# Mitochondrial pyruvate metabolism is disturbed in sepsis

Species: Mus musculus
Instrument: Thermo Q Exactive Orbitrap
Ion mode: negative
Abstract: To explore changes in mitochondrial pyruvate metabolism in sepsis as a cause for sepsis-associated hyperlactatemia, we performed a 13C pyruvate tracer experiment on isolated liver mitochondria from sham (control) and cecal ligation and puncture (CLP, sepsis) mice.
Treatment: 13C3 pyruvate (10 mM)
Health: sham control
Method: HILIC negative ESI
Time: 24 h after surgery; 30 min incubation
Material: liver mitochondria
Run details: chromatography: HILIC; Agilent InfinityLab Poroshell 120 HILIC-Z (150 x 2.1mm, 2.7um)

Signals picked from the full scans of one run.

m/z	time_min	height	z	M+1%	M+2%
550.162	1.78	2.6e6	-	-	-
119.035	1.78	2.1e6	-	-	-
115.040	1.78	1.4e6	-	-	-
208.059	1.79	3.2e6	-	-	-
895.300	1.80	1.9e6	1	19	-
131.035	1.80	1.6e6	-	-	-
103.040	1.81	1.7e6	-	-	-
130.944	1.81	1.5e6	-	-	-
401.094	1.81	5.0e5	-	-	-
208.051	1.81	4.7e5	-	-	-
404.102	1.82	3.8e6	-	-	-
208.056	1.82	5.5e5	-	-	-
208.071	1.83	1.4e6	-	-	-
100.933	1.83	1.1e6	-	-	-
203.055	1.83	5.9e5	-	-	-
460.045	1.83	5.2e5	-	-	-
149.045	1.83	4.9e5	-	-	-
212.074	1.84	9.5e6	-	-	-
115.921	1.84	3.9e6	-	-	-
75.916	1.84	3.8e6	-	-	-
79.957	1.84	3.1e6	-	-	-
208.069	1.84	2.9e6	-	-	-
166.087	1.84	2.9e6	1	10	-
401.117	1.84	2.1e6	-	-	-
122.025	1.84	1.9e6	-	-	-
121.029	1.84	1.6e6	-	-	-
209.061	1.84	1.4e6	-	-	-
211.063	1.84	1.3e6	-	-	-
223.082	1.84	5.9e5	-	-	-
159.102	1.84	5.8e5	-	-	-
100.004	1.84	5.0e5	-	-	-
116.921	1.84	4.9e5	-	-	-
148.061	1.84	4.5e5	-	-	-
161.045	1.85	6.9e6	-	-	-
179.056	1.85	2.5e6	-	-	-
159.030	1.85	2.4e6	-	-	-
131.035	1.85	2.1e6	-	-	-
76.028	1.85	2.0e6	-	-	-
103.040	1.85	1.9e6	-	-	-
99.009	1.85	1.4e6	-	-	-
